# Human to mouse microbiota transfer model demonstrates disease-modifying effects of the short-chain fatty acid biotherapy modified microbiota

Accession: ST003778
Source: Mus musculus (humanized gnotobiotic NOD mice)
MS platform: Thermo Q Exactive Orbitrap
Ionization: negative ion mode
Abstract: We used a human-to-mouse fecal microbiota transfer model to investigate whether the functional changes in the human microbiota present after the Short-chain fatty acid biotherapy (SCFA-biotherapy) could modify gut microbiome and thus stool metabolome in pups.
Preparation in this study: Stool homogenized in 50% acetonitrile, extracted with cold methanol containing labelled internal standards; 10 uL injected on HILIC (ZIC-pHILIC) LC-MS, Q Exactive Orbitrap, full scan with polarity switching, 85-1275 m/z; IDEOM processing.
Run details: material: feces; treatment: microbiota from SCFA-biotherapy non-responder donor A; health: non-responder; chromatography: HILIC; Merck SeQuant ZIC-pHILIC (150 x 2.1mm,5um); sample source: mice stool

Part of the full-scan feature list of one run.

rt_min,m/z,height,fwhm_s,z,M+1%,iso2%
8.08,212.0328,2.2e6,14,-,-,-
8.08,144.0453,1.9e6,14,-,-,-
8.08,333.0284,5.8e5,53,-,-,-
8.08,377.1347,4.3e5,19,-,-,-
8.08,332.0442,4.2e5,14,-,-,-
8.08,281.0336,2.9e5,10,-,-,-
8.09,633.2937,8.7e5,31,-,-,-
8.09,286.1293,6.6e5,40,-,-,-
8.09,187.0802,4.5e5,25,-,-,-
8.09,357.1187,4.0e5,14,-,-,-
8.09,345.1172,3.8e5,11,-,-,-
8.09,349.2014,3.6e5,22,-,-,-
8.11,187.1086,1.8e6,45,-,-,-
8.11,403.1249,1.2e6,29,-,-,-
8.11,190.0808,7.3e5,14,-,-,-
8.11,255.0705,5.1e5,15,-,-,-
8.11,324.1273,4.0e5,12,-,-,-
8.11,265.0708,3.6e5,22,-,-,-
8.11,414.1128,3.4e5,8,-,-,-
8.11,144.0665,3.4e5,6,-,-,-
8.11,327.1079,3.2e5,6,-,-,-
8.11,358.1140,2.8e5,12,-,-,-
8.12,216.0596,9.6e5,21,-,-,-
8.12,293.1757,8.6e5,166,-,-,-
8.12,311.1043,7.5e5,25,-,-,-
8.12,274.0753,4.7e5,21,-,-,-
8.12,637.3076,4.6e5,14,-,-,-
8.12,320.1132,3.4e5,9,-,-,-
8.12,250.0830,2.7e5,8,-,-,-
8.14,297.0613,1.8e6,23,-,-,-
8.14,258.1453,1.3e6,54,-,-,-
8.14,251.0229,1.1e6,17,-,-,-
8.14,245.0125,8.3e5,14,-,-,-
8.14,288.0811,7.6e5,44,-,-,-
8.14,217.0908,6.4e5,39,-,-,-
8.14,318.1503,6.3e5,22,-,-,-
8.14,226.1084,5.0e5,27,-,-,-
8.14,247.0281,4.5e5,12,-,-,-
8.14,303.1086,4.0e5,14,-,-,-
8.14,302.1243,3.9e5,8,-,-,-
8.14,162.0229,3.5e5,9,-,-,-
8.14,178.0509,3.4e5,10,-,-,-
8.14,389.1236,3.3e5,6,-,-,-
8.14,303.1444,3.3e5,5,-,-,-
8.14,520.2109,2.5e5,6,-,-,-
8.15,242.0665,2.0e6,35,-,-,-
8.15,301.0920,1.5e6,34,-,-,-
8.15,167.0461,7.8e5,12,-,-,-
8.15,227.0673,7.7e5,17,-,-,-
8.15,205.0353,5.6e5,21,-,-,-
8.15,356.1345,5.2e5,12,-,-,-
8.15,248.0927,5.1e5,24,-,-,-
8.15,278.1150,4.7e5,24,-,-,-
8.15,303.0872,4.3e5,12,-,-,-
8.15,373.1127,4.3e5,25,-,-,-
8.17,207.0389,1.1e6,14,-,-,-
8.17,222.1247,6.5e5,32,-,-,-
8.17,321.1454,6.3e5,17,-,-,-
8.17,254.1147,5.6e5,27,-,-,-
8.17,218.0127,5.1e5,14,-,-,-
8.17,317.0334,3.3e5,18,-,-,-
8.18,229.1442,1.5e6,13,-,-,-
8.18,675.3888,1.4e6,22,1,32,-
8.18,241.2172,7.2e5,122,-,-,-
8.18,152.0716,4.9e5,20,-,-,-
8.18,318.1671,4.5e5,26,-,-,-
8.18,188.0643,4.2e5,11,-,-,-
8.18,188.0021,3.2e5,7,-,-,-
8.20,232.0471,8.8e5,13,-,-,-
8.20,503.2484,4.6e5,18,-,-,-
8.20,197.0564,3.9e5,63,-,-,-
8.20,228.0511,3.9e5,29,-,-,-
8.20,246.0434,3.8e5,6,-,-,-
8.20,395.1456,3.4e5,19,-,-,-
8.20,256.0938,3.1e5,15,-,-,-
8.21,214.0718,2.3e6,35,-,-,-
8.21,202.0718,2.2e6,48,-,-,-
8.21,162.0558,9.5e5,14,-,-,-
8.21,114.0685,6.9e5,14,-,-,-
8.21,376.1037,4.5e5,14,-,-,-
8.21,285.1310,4.2e5,29,-,-,-
8.23,211.0280,1.6e6,15,-,-,-
8.23,115.0399,1.3e6,35,-,-,-
8.23,226.0912,1.2e6,42,-,-,-
8.23,179.0559,3.3e5,9,-,-,-
8.23,274.1295,3.0e5,24,-,-,-
8.24,161.0181,6.3e5,14,-,-,-
8.24,220.0727,5.6e5,38,-,-,-
8.24,180.0301,4.5e5,14,-,-,-
8.24,223.0720,4.0e5,48,-,-,-
8.24,152.0352,4.0e5,32,-,-,-
8.24,135.0450,3.5e5,34,-,-,-
8.24,369.1184,3.3e5,27,-,-,-
8.24,353.1349,3.2e5,7,-,-,-
8.24,456.1495,3.1e5,6,-,-,-
8.26,379.1752,7.7e5,25,-,-,-
8.26,258.0626,5.4e5,18,-,-,-
8.26,247.0607,5.4e5,20,-,-,-
8.26,109.0293,5.0e5,38,-,-,-
8.26,239.0923,4.0e5,22,-,-,-
8.27,334.1384,7.4e5,22,-,-,-
8.27,271.0941,5.3e5,16,-,-,-
8.27,171.0661,4.7e5,58,-,-,-
8.27,185.0816,4.3e5,39,-,-,-
8.27,237.0769,3.6e5,15,-,-,-
8.29,276.1094,1.0e6,18,-,-,-
8.29,197.0647,5.2e5,17,-,-,-
8.29,168.0301,3.9e5,20,-,-,-
8.29,357.0824,3.3e5,20,-,-,-
8.30,145.0141,2.4e6,14,-,-,-
8.30,167.0347,1.8e6,17,-,-,-
8.30,176.0751,7.4e5,15,-,-,-
8.30,267.0180,4.8e5,19,-,-,-
8.30,290.1250,3.2e5,5,-,-,-
8.30,327.1077,3.0e5,14,-,-,-
8.30,258.9611,3.0e5,11,-,-,-
8.30,182.0282,2.9e5,7,-,-,-
8.32,333.1342,2.7e6,20,-,-,-
8.32,141.0193,1.3e6,15,-,-,-
8.32,234.0770,6.0e5,19,-,-,-
8.32,331.0828,5.7e5,23,-,-,-
8.32,205.0175,5.0e5,16,-,-,-
8.32,276.1452,4.8e5,33,-,-,-
8.32,163.0068,4.7e5,11,-,-,-
8.32,186.0405,3.5e5,16,-,-,-
8.32,265.1194,2.8e5,12,-,-,-
8.33,298.0694,2.2e6,55,2,33,-
8.33,597.1453,2.0e6,58,-,-,-
8.33,126.0671,7.2e5,11,-,-,-
8.33,521.1301,4.4e5,9,-,-,-
8.33,356.1349,4.2e5,9,-,-,-
8.33,260.9589,4.1e5,7,-,-,-
8.33,335.1370,3.6e5,7,-,-,-
8.33,557.1476,3.6e5,12,-,-,-
8.33,127.0034,3.3e5,11,-,-,-
8.33,122.9674,3.2e5,12,-,-,-
8.35,359.0967,1.6e6,27,-,-,-
8.35,161.0313,1.3e6,16,-,-,-
8.35,226.0181,8.1e5,15,-,-,-
8.35,677.4960,3.2e5,5,-,-,-
8.35,281.1136,3.2e5,44,-,-,-
8.35,294.0625,3.0e5,9,-,-,-
8.35,421.1297,2.4e5,7,-,-,-
8.36,161.0566,1.2e6,13,-,-,-
8.36,161.0636,1.1e6,5,-,-,-
8.36,399.0817,7.3e5,17,-,-,-
8.36,229.0816,5.0e5,17,-,-,-
8.36,301.1405,4.0e5,17,-,-,-
8.36,371.0611,3.1e5,4,-,-,-
8.38,123.9020,1.3e6,146,-,-,-
8.38,161.0226,1.1e6,7,-,-,-
8.38,181.0981,3.9e5,22,-,-,-
8.38,241.0353,3.8e5,12,-,-,-
8.38,186.0486,3.6e5,15,-,-,-
8.38,243.0982,3.4e5,24,-,-,-
8.38,316.0672,3.0e5,5,-,-,-
8.38,159.0230,2.8e5,8,-,-,-
8.38,117.0192,2.7e5,7,-,-,-
8.39,155.0713,1.0e6,34,-,-,-
8.39,161.0715,9.6e5,12,-,-,-
8.39,224.0674,6.3e5,33,-,-,-
8.39,316.1033,6.2e5,66,-,-,-
8.39,300.0722,4.7e5,21,-,-,-
8.39,359.1152,3.6e5,13,-,-,-
8.39,580.1385,3.3e5,24,-,-,-
8.41,160.0332,5.1e5,15,-,-,-
8.41,85.0294,3.1e5,109,-,-,-
8.43,183.0297,2.0e6,20,-,-,-
8.43,280.1187,4.4e5,31,-,-,-
8.43,372.1291,4.3e5,36,-,-,-
8.43,376.1034,3.9e5,15,-,-,-
8.43,113.0607,3.3e5,16,-,-,-
8.43,184.0698,2.5e5,11,-,-,-
8.44,579.1347,1.2e6,27,-,-,-
8.44,337.1403,4.6e5,47,-,-,-
8.44,450.1389,4.4e5,11,-,-,-
8.44,271.1302,4.1e5,38,-,-,-
8.44,433.1259,4.0e5,16,-,-,-
8.44,453.1009,3.5e5,19,-,-,-
8.44,276.0738,3.2e5,7,-,-,-
8.46,216.0510,1.7e6,19,-,-,-
8.46,283.0641,1.4e6,15,2,33,-
8.46,103.0400,1.1e6,18,-,-,-
8.46,158.0457,5.0e5,49,-,-,-
8.46,319.1298,3.3e5,11,-,-,-
8.47,289.0644,1.6e6,25,2,41,-
8.47,567.1341,1.1e6,18,1,37,-
8.47,343.1511,6.4e5,10,-,-,-
8.47,136.9913,5.7e5,15,-,-,-
8.47,260.0862,5.2e5,22,-,-,-
8.47,233.0124,4.7e5,16,-,-,-
8.47,358.1504,4.0e5,95,-,-,-
8.47,297.1097,3.7e5,22,-,-,-
8.47,291.0715,3.4e5,22,-,-,-
8.47,169.0140,2.8e5,5,-,-,-
8.49,371.2659,8.3e5,44,-,-,-
8.49,315.1675,7.7e5,27,-,-,-
8.49,398.1373,4.1e5,11,-,-,-
8.49,239.0670,3.5e5,28,-,-,-
8.49,113.0355,3.3e5,11,-,-,-
8.49,439.1726,3.1e5,9,-,-,-
8.49,413.1566,3.0e5,7,-,-,-
8.49,277.1191,2.4e5,9,-,-,-
8.50,385.1137,2.5e6,24,1,24,-
8.50,399.1004,9.1e5,12,-,-,-
8.50,287.1252,4.6e5,23,-,-,-
8.50,349.0903,3.9e5,19,-,-,-
8.50,309.1096,3.8e5,19,-,-,-
8.50,739.4956,3.6e5,14,-,-,-
8.50,389.1077,3.4e5,15,-,-,-
8.50,318.0661,3.4e5,21,-,-,-
8.50,278.0667,3.2e5,9,-,-,-
8.50,402.1384,2.8e5,14,-,-,-
8.50,315.1076,2.8e5,17,-,-,-
8.52,157.0869,5.5e5,44,-,-,-
8.52,272.0601,5.5e5,40,-,-,-
8.52,244.0461,3.5e5,10,-,-,-
8.52,184.0250,3.2e5,12,-,-,-
8.52,291.1094,3.2e5,11,-,-,-
8.52,267.1235,3.1e5,29,-,-,-
8.52,191.0828,2.9e5,13,-,-,-
8.52,333.1089,2.9e5,10,-,-,-
8.53,192.0673,2.2e6,20,-,-,-
8.53,210.0406,3.5e5,15,-,-,-
8.53,278.1024,3.4e5,20,-,-,-
8.53,245.1032,2.9e5,13,-,-,-
8.53,415.1879,2.8e5,13,-,-,-
8.55,248.0786,3.6e5,14,-,-,-
8.55,248.1035,3.3e5,16,-,-,-
8.55,375.1814,2.4e5,10,-,-,-
8.56,212.0928,2.1e6,25,-,-,-
8.56,348.1175,1.5e6,24,-,-,-
8.56,306.1459,6.0e5,14,-,-,-
8.56,178.0509,6.0e5,22,-,-,-
8.56,386.1455,5.5e5,26,-,-,-
8.56,111.0086,4.9e5,20,-,-,-
8.56,318.1183,4.6e5,40,-,-,-
8.56,383.1270,4.2e5,16,-,-,-
8.56,387.1413,4.1e5,13,-,-,-
8.56,253.0831,3.8e5,13,-,-,-
8.56,344.1338,3.4e5,5,-,-,-
8.56,122.0246,3.0e5,5,-,-,-
8.56,308.1131,2.6e5,8,-,-,-
8.58,244.1299,1.7e6,55,-,-,-
8.58,173.0530,1.5e6,18,2,24,-
8.58,249.0876,1.1e6,23,-,-,-
8.58,190.0729,1.1e6,19,-,-,-
8.58,385.1428,9.6e5,19,-,-,-
8.58,293.1142,4.5e5,38,-,-,-
8.58,255.0708,3.2e5,14,-,-,-
8.58,220.0618,3.0e5,13,-,-,-
8.58,373.1135,2.6e5,6,-,-,-
8.59,206.9967,1.5e6,16,-,-,-
8.59,232.0834,1.4e6,19,-,-,-
8.59,217.0828,1.0e6,13,-,-,-
8.59,221.0126,9.1e5,15,-,-,-
8.59,262.1195,6.9e5,19,-,-,-
8.59,177.0673,5.3e5,46,-,-,-
8.59,349.1615,4.1e5,50,-,-,-
8.59,309.1459,3.7e5,31,-,-,-
8.59,258.0703,3.7e5,9,-,-,-
8.61,306.1194,5.0e5,63,-,-,-
8.61,375.1292,3.8e5,22,-,-,-
8.61,180.0415,3.8e5,29,-,-,-
8.61,321.0282,3.4e5,24,-,-,-
8.61,203.0834,2.9e5,8,-,-,-
8.62,111.0199,1.3e6,13,-,-,-
8.62,290.0673,5.8e5,24,-,-,-
8.62,179.0825,5.6e5,56,-,-,-
8.62,299.1251,5.3e5,43,-,-,-
8.62,356.0941,4.4e5,14,-,-,-
8.62,354.0895,2.9e5,10,-,-,-
8.62,279.0626,2.9e5,5,-,-,-
8.64,157.0695,5.2e5,45,-,-,-
8.64,221.0930,4.1e5,30,-,-,-
8.64,244.0720,3.8e5,9,-,-,-
8.64,112.0403,2.8e5,18,-,-,-
8.64,282.0608,2.5e5,19,-,-,-
8.65,163.0400,1.2e6,12,-,-,-
8.65,317.1139,1.1e6,25,-,-,-
8.65,285.0615,9.1e5,84,-,-,-
8.65,219.0065,5.0e5,15,-,-,-
8.65,233.0555,4.4e5,14,-,-,-
8.65,285.1334,3.7e5,22,-,-,-
8.65,251.1032,3.7e5,41,-,-,-
8.67,129.0556,6.1e5,42,-,-,-
8.67,379.1239,5.6e5,16,-,-,-
8.67,235.0722,4.3e5,48,-,-,-
8.67,368.0991,3.9e5,27,-,-,-
8.67,325.1402,3.7e5,34,-,-,-
8.67,132.0666,3.6e5,12,-,-,-
8.67,238.0358,3.5e5,11,-,-,-
8.67,397.1616,3.4e5,5,-,-,-
8.67,421.1314,3.3e5,18,-,-,-
8.67,454.1678,2.4e5,5,-,-,-
8.67,113.0355,2.3e5,5,-,-,-
8.68,202.1083,2.2e6,45,1,15,-
8.68,165.0416,2.0e6,15,-,-,-
8.68,218.1031,1.9e6,40,-,-,-
8.68,261.0617,1.3e6,39,-,-,-
8.68,156.0301,3.8e5,11,-,-,-
8.68,212.1035,3.5e5,24,-,-,-
8.68,162.0771,3.5e5,10,-,-,-
8.68,123.0086,3.0e5,8,-,-,-
8.68,240.0989,3.0e5,32,-,-,-
8.68,122.0245,2.6e5,8,-,-,-
8.70,292.1403,1.5e6,114,-,-,-
8.70,204.0330,4.9e5,24,-,-,-
8.70,351.1560,4.7e5,38,-,-,-
8.70,591.1345,3.4e5,11,-,-,-
8.70,413.1566,3.2e5,4,-,-,-
8.70,181.0341,3.2e5,22,-,-,-
8.70,266.0892,3.1e5,10,-,-,-
8.70,221.0567,3.1e5,15,-,-,-
8.70,137.0355,2.7e5,9,-,-,-
8.71,142.0509,2.2e6,60,-,-,-
8.71,156.0774,1.6e6,13,-,-,-
8.71,298.0918,9.7e5,20,-,-,-
8.71,145.0500,8.3e5,24,-,-,-
8.71,291.1089,3.6e5,15,-,-,-
8.71,342.0910,3.2e5,13,-,-,-
8.71,103.0035,2.9e5,13,-,-,-
8.71,450.1393,2.9e5,18,-,-,-
8.73,191.0019,1.9e6,13,-,-,-
8.73,198.0407,6.4e5,27,-,-,-
8.73,296.0773,5.1e5,18,-,-,-
8.73,345.1780,4.8e5,47,-,-,-
8.73,381.1302,4.7e5,34,-,-,-
8.73,335.1367,4.2e5,19,-,-,-
8.73,117.0192,4.2e5,34,-,-,-
8.73,204.0592,3.4e5,11,-,-,-
8.73,392.1207,2.9e5,8,-,-,-
8.73,486.2091,2.7e5,5,-,-,-
8.73,137.0243,2.5e5,6,-,-,-
8.74,315.0656,2.3e6,17,1,17,-
8.74,357.1192,5.5e5,50,-,-,-
8.74,236.0389,3.9e5,12,-,-,-
8.74,197.0818,3.8e5,58,-,-,-
8.74,227.0229,3.2e5,8,-,-,-
8.74,320.0792,3.0e5,27,-,-,-
8.74,283.0461,2.5e5,10,-,-,-
8.74,313.1409,2.5e5,11,-,-,-
8.74,96.0453,2.5e5,7,-,-,-
8.76,177.0226,2.2e6,21,-,-,-
8.76,134.0471,1.4e6,20,-,-,-
8.76,213.0405,8.8e5,53,-,-,-
8.76,478.2307,5.1e5,21,2,64,-
8.76,393.1292,2.9e5,4,-,-,-
8.76,215.0926,2.4e5,10,-,-,-
8.77,401.1072,8.1e5,37,-,-,-
8.77,153.0389,4.2e5,27,-,-,-
8.77,116.9343,3.3e5,27,-,-,-
8.77,206.0826,2.9e5,21,-,-,-
8.77,253.0357,2.9e5,43,-,-,-
8.79,206.0464,1.9e6,19,1,15,-
8.79,380.0982,1.1e6,77,-,-,-
8.79,215.1288,3.9e5,15,-,-,-
8.80,331.1024,2.1e6,30,-,-,-
8.80,182.0821,1.3e6,16,-,-,-
8.80,225.1127,6.9e5,62,-,-,-
8.80,215.0663,3.6e5,34,-,-,-
8.80,174.0488,3.3e5,59,-,-,-
8.80,413.1570,3.1e5,19,-,-,-
8.80,383.1266,3.0e5,11,-,-,-
8.82,175.0247,2.2e6,16,-,-,-
8.82,408.1148,1.8e6,18,1,27,-
8.82,161.0571,7.9e5,17,-,-,-
8.82,379.1501,3.5e5,13,-,-,-
8.82,349.1401,2.9e5,10,-,-,-
8.82,295.0641,2.9e5,10,-,-,-
8.83,181.0175,1.8e6,15,-,-,-
8.83,108.0453,7.0e5,35,-,-,-
8.83,169.0617,5.2e5,42,-,-,-
8.83,317.0334,4.2e5,26,-,-,-
8.83,121.0406,3.5e5,24,-,-,-
8.83,356.1341,3.3e5,10,-,-,-
8.83,161.0817,3.1e5,25,-,-,-
8.85,99.0450,1.3e6,24,-,-,-
8.85,202.0291,1.1e6,13,-,-,-
8.85,365.0874,3.6e5,44,-,-,-
8.85,290.0969,3.3e5,22,-,-,-
8.85,283.5662,3.0e5,10,-,-,-
8.85,273.1341,2.9e5,70,-,-,-
8.86,165.0304,2.4e6,18,-,-,-
8.86,212.0563,2.3e6,18,-,-,-
8.86,188.0563,2.0e6,38,-,-,-
8.86,174.0770,1.4e6,63,-,-,-
8.86,166.0529,1.1e6,50,-,-,-
8.86,160.0074,8.2e5,19,-,-,-
8.86,351.0390,5.3e5,29,-,-,-
8.86,376.1033,3.3e5,24,-,-,-
8.86,372.1885,3.2e5,17,-,-,-
8.86,169.0697,3.2e5,14,-,-,-
8.86,235.1189,3.0e5,23,-,-,-
8.86,170.0458,2.8e5,9,-,-,-
8.86,267.1235,2.7e5,7,-,-,-
8.88,113.0243,2.7e6,21,-,-,-
8.88,181.0505,2.3e6,15,1,12,-
8.88,205.0174,8.4e5,15,-,-,-
8.88,281.0660,7.9e5,24,-,-,-
